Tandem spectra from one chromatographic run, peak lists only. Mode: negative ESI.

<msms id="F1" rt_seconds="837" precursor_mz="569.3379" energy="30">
<moz>283.265 391.235 284.268 224.069 508.342 392.237 509.345 303.233 242.080</moz>
<rel>1000 586 373 128 88 64 55 41 29</rel>
</msms>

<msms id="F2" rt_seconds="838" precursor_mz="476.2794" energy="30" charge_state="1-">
<moz>279.234 280.237 214.048</moz>
<rel>1000 93 27</rel>
</msms>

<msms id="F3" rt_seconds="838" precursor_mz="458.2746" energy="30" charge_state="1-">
<moz>148.043 458.274 393.234 411.247 410.271 112.039 98.059</moz>
<rel>1000 94 68 51 44 42 40</rel>
</msms>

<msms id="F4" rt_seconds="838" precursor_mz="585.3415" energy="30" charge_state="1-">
<moz>585.344 405.279 241.012 61.987 78.957 303.234 255.234 406.283 423.291 152.994 65.040 274.882 524.372 128.964 106.936 65.037</moz>
<rel>1000 871 712 621 157 155 96 85 41 41 38 27 26 21 18 18</rel>
</msms>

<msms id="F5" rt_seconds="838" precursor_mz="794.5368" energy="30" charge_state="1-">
<moz>303.234 283.265 255.233 279.235 259.244 152.995 304.239 78.958 284.269 281.250 168.006 241.013 331.266 303.198 280.237 224.034 59.012</moz>
<rel>1000 600 150 119 104 79 74 70 61 55 54 53 45 24 23 22 20</rel>
</msms>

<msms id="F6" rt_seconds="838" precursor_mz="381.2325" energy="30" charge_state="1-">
<moz>381.232 96.959 334.232</moz>
<rel>1000 69 5</rel>
</msms>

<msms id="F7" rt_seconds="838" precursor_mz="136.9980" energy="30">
<moz>109.003 93.033 65.997 94.028 99.924 80.963 92.049 110.006</moz>
<rel>1000 723 151 77 71 46 39 35</rel>
</msms>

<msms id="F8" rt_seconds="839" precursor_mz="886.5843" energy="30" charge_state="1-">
<moz>283.265 335.223 193.123 168.042 279.233 152.995 78.958 284.269 209.118 508.343 303.234 317.213 224.069 241.012 235.134 173.133 255.211 112.984 113.096 273.223 304.236 205.123 255.234 223.133 169.086 826.571 189.127 207.139</moz>
<rel>1000 234 173 107 107 104 101 100 94 91 82 76 72 69 65 59 51 49 47 42 36 36 36 30 23 22 22 22</rel>
</msms>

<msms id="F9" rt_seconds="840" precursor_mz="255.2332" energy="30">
<moz>255.233 181.071 119.049 153.018 78.094 116.023 79.030</moz>
<rel>1000 27 11 9 6 5 5</rel>
</msms>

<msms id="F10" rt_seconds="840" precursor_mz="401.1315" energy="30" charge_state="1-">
<moz>269.034 270.035 251.023 287.045 238.987</moz>
<rel>1000 91 87 48 24</rel>
</msms>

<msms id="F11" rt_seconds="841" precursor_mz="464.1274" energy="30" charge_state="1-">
<moz>61.987 196.038</moz>
<rel>1000 21</rel>
</msms>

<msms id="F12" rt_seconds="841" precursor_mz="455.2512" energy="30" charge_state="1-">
<moz>391.235 409.246 392.238 410.247</moz>
<rel>1000 709 154 89</rel>
</msms>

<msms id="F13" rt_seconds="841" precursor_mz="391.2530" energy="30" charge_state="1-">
<moz>255.232 327.239 256.236 204.137 107.904 76.930 93.974 58.010 56.001</moz>
<rel>1000 112 100 86 77 74 73 68 67</rel>
</msms>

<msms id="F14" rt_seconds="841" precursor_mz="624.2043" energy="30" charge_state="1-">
<moz>152.995 78.957 196.894 179.892 141.959 235.919 279.969 222.934 205.931 115.919 180.900 204.923 99.925 181.907 236.927 114.948 196.038 192.006 194.022 327.234 150.979 116.927 277.954 278.962 280.975 178.883 237.933 219.923 96.968 140.010 223.941 283.243 197.894 260.951 171.006 180.042</moz>
<rel>1000 608 568 320 290 192 174 149 148 124 106 103 83 80 80 76 73 65 60 56 56 52 50 49 48 46 41 39 38 37 36 33 32 31 30 30</rel>
</msms>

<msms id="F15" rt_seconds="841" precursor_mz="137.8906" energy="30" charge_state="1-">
<moz>137.891 109.003 93.033 99.924 65.997 94.028 123.031 111.019 110.006 94.036 95.023 108.020 110.023 111.007 92.012 111.936 115.920</moz>
<rel>1000 857 539 169 155 139 71 70 57 57 52 47 45 44 41 24 22</rel>
</msms>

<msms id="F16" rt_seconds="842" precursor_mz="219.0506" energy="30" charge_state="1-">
<moz>88.039 175.112 173.045 201.850 88.942 94.131</moz>
<rel>1000 598 418 361 299 270</rel>
</msms>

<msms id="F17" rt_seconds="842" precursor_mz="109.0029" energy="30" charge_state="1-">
<moz>109.003 66.033 99.924 67.029 64.005</moz>
<rel>1000 417 110 103 86</rel>
</msms>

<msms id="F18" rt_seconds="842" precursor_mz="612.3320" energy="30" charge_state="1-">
<moz>113.908 231.813 107.867 94.028</moz>
<rel>1000 959 915 807</rel>
</msms>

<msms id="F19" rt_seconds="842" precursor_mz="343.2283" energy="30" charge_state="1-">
<moz>202.770 196.994 60.031 63.928</moz>
<rel>1000 896 793 785</rel>
</msms>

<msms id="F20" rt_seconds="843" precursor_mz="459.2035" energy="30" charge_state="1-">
<moz>315.022 242.286 341.889 342.808 134.044 64.884</moz>
<rel>1000 993 958 939 855 646</rel>
</msms>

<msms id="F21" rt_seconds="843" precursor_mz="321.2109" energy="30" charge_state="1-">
<moz>105.430 237.383 255.563 243.358 82.437 81.946 53.631 65.646 83.512</moz>
<rel>1000 877 843 816 814 781 719 706 692</rel>
</msms>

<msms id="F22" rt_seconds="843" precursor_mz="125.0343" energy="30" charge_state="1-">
<moz>101.040 87.390 56.378 55.253</moz>
<rel>1000 951 833 754</rel>
</msms>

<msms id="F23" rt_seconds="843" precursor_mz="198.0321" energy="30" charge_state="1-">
<moz>92.671 99.570 114.954 99.020 60.317</moz>
<rel>1000 313 299 288 248</rel>
</msms>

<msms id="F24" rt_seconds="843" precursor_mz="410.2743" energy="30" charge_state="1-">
<moz>86.899 194.123 92.021 100.974 79.029</moz>
<rel>1000 993 823 821 808</rel>
</msms>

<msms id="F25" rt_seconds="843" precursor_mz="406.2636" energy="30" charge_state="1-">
<moz>342.313 150.074 113.851 59.063 52.016</moz>
<rel>1000 867 819 772 742</rel>
</msms>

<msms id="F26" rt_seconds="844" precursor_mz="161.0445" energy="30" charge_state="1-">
<moz>92.671 140.345 75.501 106.423 107.152 58.789 63.364</moz>
<rel>1000 715 584 583 545 528 503</rel>
</msms>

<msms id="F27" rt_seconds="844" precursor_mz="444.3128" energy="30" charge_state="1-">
<moz>209.322 212.299 106.675 308.211 71.852 75.969</moz>
<rel>1000 989 946 934 885 825</rel>
</msms>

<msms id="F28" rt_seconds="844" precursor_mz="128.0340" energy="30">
<moz>96.397 52.881 59.733 61.377 59.993 59.730 58.408 55.122 56.372 59.559 53.834 63.689</moz>
<rel>1000 912 891 835 831 808 799 793 761 740 710 695</rel>
</msms>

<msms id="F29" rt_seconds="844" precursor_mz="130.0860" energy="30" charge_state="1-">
<moz>92.672 56.854 94.576</moz>
<rel>1000 256 255</rel>
</msms>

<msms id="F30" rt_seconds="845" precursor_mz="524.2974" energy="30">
<moz>457.923 410.005 354.111 150.248 87.741</moz>
<rel>1000 798 786 717 592</rel>
</msms>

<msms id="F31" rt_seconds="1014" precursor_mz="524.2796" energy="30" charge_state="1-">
<moz>92.672 98.299 247.456 126.550 81.168 59.099 57.879</moz>
<rel>1000 769 697 651 646 616 570</rel>
</msms>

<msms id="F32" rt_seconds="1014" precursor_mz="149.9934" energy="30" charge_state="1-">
<moz>92.671 64.575 117.814 110.749 55.532 50.885 51.551</moz>
<rel>1000 829 796 773 740 670 595</rel>
</msms>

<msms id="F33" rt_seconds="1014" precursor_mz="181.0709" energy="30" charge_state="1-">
<moz>118.979 89.578 58.392 56.588 55.738 55.327</moz>
<rel>1000 969 854 838 798 776</rel>
</msms>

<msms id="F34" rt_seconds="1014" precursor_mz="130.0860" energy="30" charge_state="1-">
<moz>122.439 118.984 111.823 57.041 107.611 51.569</moz>
<rel>1000 906 884 838 812 765</rel>
</msms>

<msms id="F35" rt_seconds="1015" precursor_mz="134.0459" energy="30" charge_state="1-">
<moz>81.320 110.695 75.328 68.271 63.910 65.578</moz>
<rel>1000 914 910 875 842 836</rel>
</msms>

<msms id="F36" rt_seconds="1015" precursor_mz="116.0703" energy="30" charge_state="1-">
<moz>92.672 63.862 86.429 100.431 71.359 96.131</moz>
<rel>1000 233 203 203 201 199</rel>
</msms>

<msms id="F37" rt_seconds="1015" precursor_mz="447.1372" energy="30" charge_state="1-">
<moz>423.652 310.172 148.429 273.464 172.633 108.175 97.835 71.198 73.739 59.141</moz>
<rel>1000 926 902 867 849 775 774 711 665 609</rel>
</msms>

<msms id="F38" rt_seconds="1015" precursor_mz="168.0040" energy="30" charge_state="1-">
<moz>92.675 92.670 67.968 80.673 57.233 50.216</moz>
<rel>1000 532 428 418 344 332</rel>
</msms>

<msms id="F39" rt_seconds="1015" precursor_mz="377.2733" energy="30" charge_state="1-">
<moz>191.111 330.680 371.281 67.892</moz>
<rel>1000 925 850 702</rel>
</msms>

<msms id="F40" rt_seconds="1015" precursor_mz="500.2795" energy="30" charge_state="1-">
<moz>452.719 75.421 60.938 74.963 73.358 72.586 54.152</moz>
<rel>1000 871 852 834 778 747 719</rel>
</msms>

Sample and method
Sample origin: Mus musculus
MS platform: Thermo Q Exactive Orbitrap
Strain: C57BL/6
Treatment: sham surgery
Time: day 21 after surgery
Material: kidney
Method: negative mode
Data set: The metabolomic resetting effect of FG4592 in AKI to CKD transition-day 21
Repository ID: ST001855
